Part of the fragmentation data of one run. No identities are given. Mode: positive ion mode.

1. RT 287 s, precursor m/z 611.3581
199.064 | 12
211.064 | 99
212.070 | 15
217.076 | 9
227.060 | 8
229.075 | 100
230.079 | 21
243.094 | 10
247.086 | 41
248.089 | 9
307.159 | 98
308.156 | 14
325.169 | 81
325.235 | 11
326.171 | 23
341.150 | 8
341.212 | 8
343.179 | 41
344.181 | 15
383.172 | 25
384.174 | 10
479.265 | 11

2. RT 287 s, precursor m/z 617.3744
103.984 | 4
145.023 | 4
188.075 | 5
217.082 | 7
229.083 | 10
309.204 | 8
313.174 | 18
331.186 | 100
332.188 | 21
333.200 | 14
334.205 | 4

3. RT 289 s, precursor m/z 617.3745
103.986 | 5
131.088 | 3
145.024 | 4
187.073 | 4
203.059 | 5
206.127 | 4
207.097 | 10
217.083 | 7
229.081 | 18
286.151 | 4
287.160 | 5
309.203 | 17
309.235 | 4
310.209 | 4
313.174 | 10
314.183 | 4
315.193 | 6
331.186 | 100
332.189 | 15
333.202 | 17
334.210 | 6
465.285 | 4

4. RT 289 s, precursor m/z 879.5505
213.096 | 6
307.157 | 70
308.160 | 7
309.180 | 8
313.175 | 28
325.169 | 100
326.173 | 22
327.197 | 7
343.179 | 30
344.182 | 17
367.195 | 8
464.280 | 8
479.266 | 36
480.270 | 11
481.280 | 6
575.358 | 16
576.364 | 8
577.354 | 6
593.373 | 82
594.376 | 39
595.387 | 8
599.391 | 9

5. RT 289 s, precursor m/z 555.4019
61.001 | 5
109.105 | 4
151.118 | 5
155.109 | 9
185.113 | 5
193.157 | 4
213.177 | 5
233.189 | 5
251.201 | 16
262.324 | 5
268.121 | 5
269.139 | 7
269.212 | 24
289.158 | 5
291.193 | 100
309.198 | 4
343.101 | 5
347.686 | 5
375.205 | 4
455.329 | 5
535.106 | 5
538.439 | 5

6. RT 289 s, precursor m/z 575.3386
207.099 | 5
291.193 | 100
292.196 | 19
309.201 | 12

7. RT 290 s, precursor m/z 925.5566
211.063 | 18
217.079 | 34
229.076 | 21
307.157 | 16
313.178 | 46
314.181 | 17
325.172 | 32
331.183 | 44
343.180 | 24
349.166 | 20
353.168 | 21
357.145 | 34
611.377 | 19
612.384 | 25
635.361 | 22
638.345 | 17
639.377 | 100
640.387 | 15
641.388 | 16
643.381 | 19
922.011 | 83
923.006 | 35

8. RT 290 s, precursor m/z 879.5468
211.068 | 12
213.101 | 7
307.158 | 66
308.159 | 17
309.185 | 11
313.176 | 25
325.169 | 100
326.173 | 20
343.180 | 65
344.180 | 9
367.206 | 8
463.291 | 12
464.294 | 8
479.267 | 33
480.271 | 26
482.276 | 6
575.360 | 34
576.365 | 9
593.370 | 73
594.375 | 33
595.379 | 11
611.389 | 7

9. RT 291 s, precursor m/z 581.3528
141.091 | 4
207.097 | 13
208.097 | 4
226.974 | 4
241.078 | 4
251.201 | 8
291.192 | 100
292.197 | 63
293.202 | 22
294.198 | 6
295.200 | 5
309.202 | 15
310.210 | 6
313.173 | 39
314.180 | 5
315.187 | 9
325.170 | 6
326.171 | 6
480.893 | 4
561.373 | 6
575.359 | 5
579.416 | 4

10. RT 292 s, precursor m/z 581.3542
155.108 | 8
207.099 | 4
229.072 | 4
247.203 | 3
251.203 | 5
255.009 | 3
275.203 | 5
276.203 | 5
291.193 | 100
292.197 | 86
293.202 | 24
294.211 | 5
295.195 | 4
307.156 | 4
309.202 | 19
310.206 | 7
311.176 | 4
312.212 | 6
313.173 | 21
314.177 | 4
320.154 | 4
341.283 | 3

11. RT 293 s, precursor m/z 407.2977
98.904 | 12
105.068 | 16
129.071 | 10
137.136 | 10
175.148 | 17
178.995 | 10
207.098 | 75
211.061 | 15
229.067 | 10
257.193 | 10
275.199 | 12
277.212 | 13
291.190 | 15
292.194 | 12
309.203 | 100
310.202 | 40
329.160 | 11
369.273 | 14
371.292 | 15
389.306 | 23
405.258 | 26
405.299 | 14

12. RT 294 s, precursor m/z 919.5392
211.063 | 54
217.080 | 31
229.079 | 37
251.056 | 31
251.096 | 28
307.157 | 50
313.175 | 56
325.170 | 73
331.158 | 75
343.176 | 32
347.155 | 60
349.166 | 67
365.168 | 37
367.180 | 30
401.162 | 36
405.155 | 38
479.267 | 29
611.387 | 33
633.363 | 98
634.366 | 45
635.380 | 38
639.384 | 100

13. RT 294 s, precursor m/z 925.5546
217.080 | 8
229.078 | 7
307.161 | 7
313.174 | 19
314.181 | 8
315.175 | 5
325.167 | 7
331.184 | 21
343.178 | 8
349.167 | 6
353.170 | 10
355.183 | 11
357.146 | 11
479.273 | 5
503.278 | 5
636.387 | 7
639.380 | 100
640.384 | 29
641.395 | 15
643.357 | 6
922.012 | 31
923.013 | 8

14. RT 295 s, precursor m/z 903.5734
211.061 | 5
212.065 | 5
215.062 | 5
217.081 | 12
229.081 | 41
307.159 | 8
309.166 | 5
313.174 | 26
314.176 | 7
325.166 | 9
326.169 | 10
329.160 | 5
331.185 | 100
332.189 | 18
343.173 | 8
481.277 | 5
613.384 | 6
617.399 | 50
618.400 | 19
619.405 | 8
621.364 | 5
622.374 | 5

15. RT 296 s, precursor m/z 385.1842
140.991 | 5
144.060 | 5
149.136 | 5
170.068 | 5
177.062 | 4
183.112 | 5
195.096 | 4
207.099 | 42
208.099 | 7
211.065 | 4
233.182 | 4
248.085 | 4
251.213 | 5
255.068 | 5
291.192 | 9
307.161 | 5
309.203 | 100
310.207 | 17
324.200 | 5
343.177 | 5
383.168 | 6
383.277 | 7

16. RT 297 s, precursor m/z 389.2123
95.011 | 4
99.860 | 4
149.094 | 7
177.094 | 7
184.110 | 4
205.084 | 6
207.098 | 42
208.103 | 16
251.100 | 4
276.120 | 3
290.099 | 4
291.189 | 9
292.197 | 4
301.141 | 5
309.204 | 100
310.208 | 16
311.207 | 6
313.171 | 4
323.180 | 4
344.064 | 3
349.180 | 4
387.217 | 8

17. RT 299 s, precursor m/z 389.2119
61.929 | 6
149.020 | 6
149.092 | 7
205.083 | 6
207.099 | 39
235.134 | 8
236.100 | 8
247.093 | 7
260.139 | 22
267.180 | 6
277.156 | 6
278.170 | 7
287.722 | 8
291.189 | 10
299.170 | 10
301.144 | 24
301.836 | 6
304.205 | 8
309.204 | 100
310.208 | 34
369.259 | 7
371.234 | 8

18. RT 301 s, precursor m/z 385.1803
116.079 | 7
135.054 | 6
137.053 | 7
149.094 | 13
153.126 | 7
157.056 | 6
159.057 | 7
165.029 | 7
165.090 | 7
177.125 | 8
192.975 | 6
193.087 | 8
197.051 | 8
207.098 | 35
229.069 | 8
291.199 | 7
309.204 | 100
310.206 | 22
327.185 | 9
343.181 | 19
352.123 | 8
385.183 | 12

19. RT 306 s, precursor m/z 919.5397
269.115 | 15
309.201 | 18
310.207 | 15
313.172 | 16
325.168 | 19
331.192 | 17
347.161 | 19
349.088 | 15
349.161 | 13
359.113 | 19
367.181 | 14
377.126 | 25
470.216 | 13
473.216 | 20
501.250 | 25
597.346 | 15
599.376 | 14
633.362 | 100
634.365 | 21
635.373 | 20
639.383 | 28
789.979 | 21

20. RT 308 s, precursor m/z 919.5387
170.986 | 25
251.053 | 32
305.007 | 27
331.154 | 43
347.120 | 26
354.666 | 25
369.201 | 27
377.124 | 36
378.120 | 29
405.140 | 29
414.225 | 25
473.219 | 29
479.265 | 26
501.254 | 34
529.276 | 25
565.984 | 25
566.970 | 27
597.330 | 34
633.364 | 100
634.364 | 87
635.397 | 36
639.389 | 37

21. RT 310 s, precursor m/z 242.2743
109.104 | 65
119.060 | 72
133.052 | 70
154.065 | 70
159.109 | 80
160.125 | 68
162.983 | 61
169.014 | 76
173.074 | 66
176.932 | 62
180.080 | 76
180.133 | 61
181.053 | 59
183.040 | 65
199.005 | 87
199.075 | 100
201.041 | 61
208.100 | 63
210.103 | 73
211.063 | 84
211.119 | 79
229.074 | 73

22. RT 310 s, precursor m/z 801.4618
144.055 | 97
179.069 | 88
226.950 | 75
272.176 | 75
320.136 | 100
323.219 | 88
331.188 | 88
347.197 | 68
353.173 | 70
357.147 | 84
363.234 | 95
391.106 | 68
398.098 | 86
421.236 | 75
454.993 | 70
461.219 | 91
489.254 | 79
585.193 | 70
639.372 | 70
701.767 | 81
708.122 | 81
799.468 | 79

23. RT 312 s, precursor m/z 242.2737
60.918 | 100
113.072 | 54
123.119 | 84
128.062 | 53
139.145 | 57
140.142 | 60
146.112 | 71
160.135 | 79
178.083 | 67
183.069 | 67
185.048 | 57
197.045 | 56
199.058 | 54
208.097 | 56
211.067 | 64
215.069 | 76
225.048 | 64
225.081 | 56
225.122 | 60
228.872 | 61
229.074 | 51
240.167 | 66

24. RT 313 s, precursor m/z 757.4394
107.968 | 53
134.094 | 68
149.095 | 73
230.087 | 56
307.153 | 64
309.224 | 55
310.214 | 71
315.104 | 56
325.171 | 100
326.242 | 55
345.138 | 53
376.234 | 57
389.223 | 60
407.178 | 58
424.042 | 70
444.184 | 61
477.104 | 57
495.138 | 57
507.294 | 57
557.168 | 58
609.438 | 56
753.505 | 79

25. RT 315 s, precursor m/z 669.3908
121.101 | 69
133.094 | 63
168.022 | 59
183.035 | 67
186.083 | 66
223.127 | 64
242.284 | 59
319.158 | 59
325.219 | 66
335.143 | 71
381.269 | 100
403.164 | 89
426.192 | 63
435.227 | 83
447.550 | 59
453.170 | 59
517.193 | 70
548.355 | 80
563.423 | 64
599.411 | 70
665.469 | 79
666.506 | 67

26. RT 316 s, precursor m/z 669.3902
169.084 | 74
170.102 | 93
200.115 | 81
209.120 | 79
219.138 | 71
285.102 | 78
289.141 | 81
295.208 | 71
307.152 | 74
313.180 | 74
319.080 | 84
325.165 | 100
331.175 | 78
357.200 | 81
381.222 | 74
386.238 | 72
389.251 | 95
404.235 | 76
411.303 | 79
438.183 | 76
474.453 | 72
635.404 | 76

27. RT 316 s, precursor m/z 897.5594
165.021 | 14
183.034 | 26
184.037 | 13
201.043 | 31
211.064 | 23
213.044 | 14
229.081 | 42
230.077 | 13
307.157 | 100
308.160 | 13
325.169 | 84
326.172 | 22
343.178 | 32
451.236 | 31
452.238 | 26
479.264 | 20
480.274 | 16
575.361 | 21
593.369 | 17
594.378 | 24
611.379 | 62
612.387 | 31

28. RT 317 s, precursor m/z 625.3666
124.006 | 41
166.094 | 42
179.075 | 48
200.104 | 56
211.084 | 50
217.073 | 48
300.203 | 44
307.162 | 49
310.203 | 42
313.174 | 49
323.219 | 47
331.189 | 50
336.171 | 42
338.169 | 50
339.207 | 100
343.176 | 56
347.178 | 42
357.206 | 46
361.125 | 57
362.204 | 42
583.049 | 42
623.303 | 80

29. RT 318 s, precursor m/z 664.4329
102.974 | 43
160.992 | 46
165.095 | 41
179.069 | 44
201.048 | 42
223.085 | 43
225.158 | 44
275.204 | 61
280.208 | 42
310.203 | 41
331.185 | 66
332.231 | 45
361.174 | 100
374.203 | 44
379.181 | 63
383.214 | 47
397.243 | 43
456.241 | 46
523.246 | 64
606.279 | 50
621.363 | 42
649.408 | 47

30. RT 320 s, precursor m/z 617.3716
116.989 | 4
125.094 | 4
133.087 | 6
149.997 | 5
163.076 | 4
179.066 | 6
190.051 | 4
201.049 | 24
233.189 | 8
309.202 | 7
313.176 | 10
315.192 | 5
331.183 | 100
332.189 | 12
333.139 | 5
333.199 | 15
343.123 | 6
344.207 | 4
348.250 | 5
378.921 | 5
453.962 | 5
603.397 | 8

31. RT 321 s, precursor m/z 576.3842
91.054 | 48
140.144 | 51
152.071 | 47
201.122 | 49
207.096 | 47
235.247 | 42
242.287 | 47
243.121 | 42
251.201 | 53
266.043 | 42
277.209 | 53
291.195 | 71
292.196 | 63
293.204 | 66
305.098 | 59
309.210 | 86
404.131 | 42
423.235 | 42
437.235 | 65
447.260 | 45
559.389 | 100
560.396 | 87

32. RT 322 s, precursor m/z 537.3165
111.043 | 100
126.032 | 64
155.086 | 51
157.103 | 58
173.076 | 58
200.098 | 58
208.094 | 55
215.086 | 85
243.031 | 66
259.044 | 59
269.138 | 55
270.138 | 56
278.206 | 55
286.046 | 51
308.156 | 51
324.221 | 64
337.971 | 55
414.168 | 58
425.231 | 52
441.233 | 57
514.115 | 59
534.263 | 70

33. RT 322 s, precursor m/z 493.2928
110.110 | 67
114.919 | 73
124.114 | 100
126.077 | 67
161.057 | 72
171.069 | 70
182.918 | 70
191.111 | 70
199.095 | 69
201.048 | 70
209.045 | 69
229.008 | 66
230.114 | 88
237.210 | 75
287.145 | 67
298.190 | 69
305.129 | 69
330.677 | 66
373.168 | 70
381.200 | 83
456.029 | 83
491.236 | 67

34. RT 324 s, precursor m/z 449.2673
127.040 | 54
150.115 | 57
162.021 | 53
167.067 | 49
196.094 | 52
199.094 | 49
206.130 | 52
231.103 | 100
235.137 | 53
242.814 | 50
265.793 | 56
267.847 | 68
271.138 | 52
313.204 | 49
321.227 | 52
325.172 | 64
332.195 | 56
338.166 | 53
362.246 | 69
379.197 | 53
407.149 | 53
411.331 | 53

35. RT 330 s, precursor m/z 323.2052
135.076 | 27
135.921 | 12
151.011 | 14
165.026 | 14
167.036 | 12
180.120 | 12
181.128 | 16
183.029 | 12
183.156 | 14
199.100 | 15
202.151 | 14
207.100 | 25
234.199 | 15
235.130 | 100
236.134 | 22
281.152 | 13
282.909 | 17
285.281 | 12
289.145 | 12
301.206 | 14
305.203 | 27
321.241 | 33

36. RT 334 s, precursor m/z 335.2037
135.078 | 37
151.114 | 10
157.952 | 11
169.844 | 11
206.127 | 100
207.132 | 14
208.141 | 9
221.118 | 15
229.151 | 12
234.985 | 9
235.129 | 14
238.111 | 12
247.131 | 38
248.136 | 16
279.176 | 12
295.168 | 12
298.143 | 10
311.078 | 10
317.212 | 15
318.224 | 14
333.203 | 25
333.242 | 16

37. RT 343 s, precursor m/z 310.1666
77.101 | 14
101.007 | 13
166.041 | 13
177.123 | 24
179.068 | 100
180.076 | 43
183.068 | 12
196.073 | 14
205.157 | 24
206.088 | 16
207.098 | 29
229.079 | 13
229.998 | 16
235.202 | 14
264.201 | 12
265.069 | 14
267.937 | 15
270.172 | 12
272.043 | 12
281.139 | 15
292.253 | 13
308.180 | 23

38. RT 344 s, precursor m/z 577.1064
69.015 | 17
149.024 | 90
150.028 | 15
162.139 | 14
193.049 | 100
194.072 | 15
200.049 | 13
237.083 | 15
241.036 | 14
255.049 | 14
268.178 | 14
272.234 | 18
293.218 | 14
322.907 | 13
341.065 | 33
342.061 | 26
385.091 | 53
427.251 | 18
441.157 | 15
448.146 | 13
508.266 | 16
520.650 | 16

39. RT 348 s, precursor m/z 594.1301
149.023 | 37
151.031 | 9
152.045 | 8
193.050 | 16
194.053 | 8
204.055 | 8
229.076 | 8
239.156 | 8
263.232 | 8
265.131 | 8
293.206 | 14
305.695 | 10
321.237 | 11
331.223 | 15
346.170 | 9
374.233 | 8
455.082 | 8
465.120 | 9
533.105 | 8
577.133 | 100
578.139 | 28
579.139 | 15

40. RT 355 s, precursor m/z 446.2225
191.066 | 49
207.038 | 55
207.100 | 68
234.206 | 69
244.941 | 52
283.098 | 45
295.210 | 50
319.198 | 49
338.219 | 64
345.204 | 45
349.011 | 54
378.069 | 47
379.079 | 53
381.699 | 49
383.146 | 46
385.237 | 58
393.268 | 46
401.188 | 100
403.284 | 58
429.916 | 46
430.312 | 47
444.239 | 46

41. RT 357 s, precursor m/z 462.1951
111.086 | 91
138.998 | 86
173.007 | 69
174.074 | 95
199.088 | 71
219.093 | 74
250.179 | 81
278.203 | 84
279.211 | 84
323.805 | 74
331.998 | 74
333.145 | 71
364.300 | 95
365.152 | 83
370.869 | 100
385.111 | 76
394.141 | 78
398.867 | 74
401.167 | 76
404.218 | 72
415.144 | 71
425.271 | 72

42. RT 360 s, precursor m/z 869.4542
446.244 | 100
447.246 | 24
448.241 | 24
449.243 | 6

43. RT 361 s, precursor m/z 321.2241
115.003 | 20
117.070 | 21
121.101 | 20
142.070 | 19
149.092 | 30
153.088 | 19
157.104 | 26
161.093 | 32
165.058 | 18
167.109 | 19
171.083 | 19
173.139 | 25
179.113 | 21
217.089 | 18
237.180 | 21
245.190 | 20
278.215 | 22
283.203 | 32
301.215 | 31
302.222 | 24
303.225 | 30
319.226 | 100

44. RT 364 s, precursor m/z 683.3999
153.085 | 25
169.086 | 24
201.124 | 24
235.134 | 24
239.132 | 62
257.141 | 100
257.170 | 23
262.121 | 26
265.109 | 24
275.150 | 47
293.167 | 26
367.245 | 28
392.229 | 41
394.253 | 25
412.215 | 29
412.494 | 24
439.307 | 47
440.312 | 55
446.232 | 36
448.258 | 23
459.747 | 25
605.238 | 25

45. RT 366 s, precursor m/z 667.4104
223.102 | 15
227.094 | 16
239.096 | 58
257.107 | 59
270.107 | 16
271.120 | 12
275.118 | 48
281.104 | 14
335.191 | 68
336.191 | 16
353.201 | 100
354.202 | 31
359.217 | 22
369.195 | 17
371.209 | 76
399.236 | 15
439.231 | 51
446.248 | 41
535.334 | 24
536.334 | 28
631.415 | 13
632.437 | 14

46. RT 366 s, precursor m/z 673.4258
132.153 | 3
147.007 | 3
159.039 | 5
159.074 | 5
173.054 | 4
191.068 | 4
215.101 | 4
216.109 | 8
231.101 | 5
245.113 | 10
325.227 | 3
335.197 | 5
337.238 | 11
338.243 | 7
341.206 | 18
342.216 | 5
357.198 | 5
359.217 | 100
360.218 | 33
361.224 | 6
448.248 | 6
449.253 | 3

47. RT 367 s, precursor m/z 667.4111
209.086 | 9
227.093 | 9
239.095 | 61
240.101 | 9
253.112 | 12
257.106 | 60
258.109 | 17
275.116 | 44
289.130 | 8
335.190 | 75
336.192 | 18
341.200 | 10
353.200 | 100
354.202 | 16
370.204 | 8
371.210 | 45
372.216 | 13
439.235 | 23
440.243 | 11
523.324 | 8
535.332 | 32
536.331 | 10

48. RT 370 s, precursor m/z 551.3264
105.071 | 70
119.100 | 68
149.096 | 62
189.072 | 78
213.083 | 74
236.130 | 69
237.122 | 70
253.107 | 63
257.103 | 85
265.106 | 61
275.113 | 80
319.193 | 69
335.183 | 100
350.727 | 70
352.163 | 65
354.205 | 73
369.189 | 61
371.203 | 63
387.455 | 82
425.218 | 63
451.202 | 68
529.038 | 62

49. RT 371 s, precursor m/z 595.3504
111.046 | 31
135.113 | 51
155.068 | 32
169.122 | 31
182.131 | 30
187.147 | 27
239.095 | 47
258.144 | 28
261.109 | 28
275.111 | 39
279.115 | 27
279.194 | 39
283.236 | 27
292.237 | 27
297.176 | 28
297.240 | 43
323.047 | 27
335.184 | 27
337.232 | 100
434.284 | 41
509.275 | 31
593.481 | 43

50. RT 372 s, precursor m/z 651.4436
235.130 | 42
236.133 | 8
319.224 | 3
337.235 | 100
338.238 | 20
341.203 | 3

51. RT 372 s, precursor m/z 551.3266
170.992 | 27
171.972 | 29
183.138 | 27
184.990 | 27
193.128 | 27
195.030 | 27
196.040 | 31
241.111 | 25
252.017 | 32
257.107 | 100
262.062 | 25
275.117 | 35
280.973 | 25
304.174 | 29
320.220 | 26
335.189 | 29
337.235 | 61
338.245 | 27
353.203 | 46
355.205 | 31
363.192 | 25
465.245 | 83

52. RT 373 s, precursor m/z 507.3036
151.112 | 77
155.066 | 71
171.063 | 69
242.048 | 69
243.118 | 78
246.139 | 77
257.114 | 68
259.109 | 85
260.117 | 66
263.126 | 97
273.088 | 66
293.173 | 69
319.225 | 68
353.191 | 68
366.282 | 100
379.168 | 66
381.193 | 72
402.033 | 71
407.702 | 78
421.215 | 66
427.194 | 68
483.169 | 65

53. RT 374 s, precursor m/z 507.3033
142.060 | 76
155.070 | 74
171.066 | 66
186.093 | 71
222.119 | 65
243.117 | 66
254.125 | 62
272.155 | 65
314.157 | 100
319.217 | 63
335.178 | 94
341.191 | 63
348.164 | 66
371.212 | 74
381.181 | 65
429.030 | 74
430.267 | 84
434.089 | 75
463.268 | 66
465.313 | 62
465.978 | 72
473.261 | 71

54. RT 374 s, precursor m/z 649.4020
149.092 | 7
166.097 | 8
177.126 | 7
231.032 | 5
235.130 | 34
236.132 | 6
335.187 | 17
336.197 | 8
337.235 | 100
337.293 | 5
338.234 | 18
339.239 | 6
347.070 | 5
353.197 | 25
354.202 | 8
355.240 | 8
371.211 | 8
507.310 | 7
508.310 | 5
535.331 | 14
631.429 | 12
634.797 | 5

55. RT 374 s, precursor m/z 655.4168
149.093 | 10
150.096 | 11
173.007 | 10
235.129 | 31
236.132 | 27
285.124 | 11
291.194 | 10
319.222 | 21
320.231 | 14
324.163 | 11
337.232 | 100
338.240 | 72
339.236 | 20
341.206 | 84
341.289 | 12
342.206 | 14
343.214 | 15
357.191 | 10
359.220 | 23
417.186 | 13
498.086 | 10
589.446 | 10

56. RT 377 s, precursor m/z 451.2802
109.084 | 7
149.095 | 40
167.107 | 7
206.125 | 7
207.095 | 7
235.131 | 88
244.935 | 8
254.081 | 6
256.102 | 8
278.076 | 6
279.194 | 30
319.224 | 38
320.227 | 15
321.234 | 11
337.233 | 14
341.208 | 9
355.220 | 8
403.171 | 6
447.253 | 7
448.241 | 100
449.244 | 42
449.286 | 15

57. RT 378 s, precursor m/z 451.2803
135.049 | 4
149.093 | 27
194.127 | 6
209.118 | 3
215.182 | 4
235.131 | 100
236.134 | 17
269.138 | 3
277.182 | 3
279.193 | 25
280.195 | 4
305.205 | 4
319.223 | 17
320.230 | 12
337.234 | 8
338.236 | 7
405.297 | 12
406.290 | 4
419.193 | 4
448.242 | 64
449.244 | 30
449.389 | 3

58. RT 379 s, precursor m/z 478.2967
109.061 | 53
123.047 | 57
159.025 | 57
167.086 | 64
173.128 | 51
230.078 | 53
233.069 | 54
239.139 | 57
240.000 | 50
267.092 | 54
272.133 | 57
273.029 | 52
276.112 | 63
299.135 | 50
311.002 | 61
319.901 | 51
361.220 | 83
379.173 | 57
434.266 | 100
442.969 | 55
449.283 | 58
451.287 | 73

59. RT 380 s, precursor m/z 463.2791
109.063 | 20
112.055 | 25
127.038 | 45
134.042 | 22
134.096 | 20
135.092 | 22
137.061 | 19
139.074 | 19
143.032 | 23
170.068 | 21
186.082 | 28
199.092 | 30
217.016 | 20
219.094 | 100
244.970 | 43
279.092 | 21
311.792 | 20
337.161 | 26
347.092 | 21
377.198 | 42
420.195 | 24
430.280 | 27

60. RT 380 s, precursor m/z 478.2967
223.013 | 15
241.083 | 19
241.198 | 15
242.203 | 19
265.099 | 16
279.215 | 18
314.080 | 20
314.186 | 16
324.214 | 16
329.201 | 26
351.230 | 18
371.211 | 16
405.217 | 27
410.165 | 19
415.871 | 15
421.260 | 16
434.257 | 100
443.354 | 17
448.274 | 25
449.278 | 27
450.037 | 18
461.381 | 19

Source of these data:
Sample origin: Cyanobacteria
Mass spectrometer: maXis
Preparation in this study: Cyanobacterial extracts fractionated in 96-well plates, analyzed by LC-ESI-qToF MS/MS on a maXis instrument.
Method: LC-ESI-qToF MS/MS, maXis
Dataset: Cyanobacteria
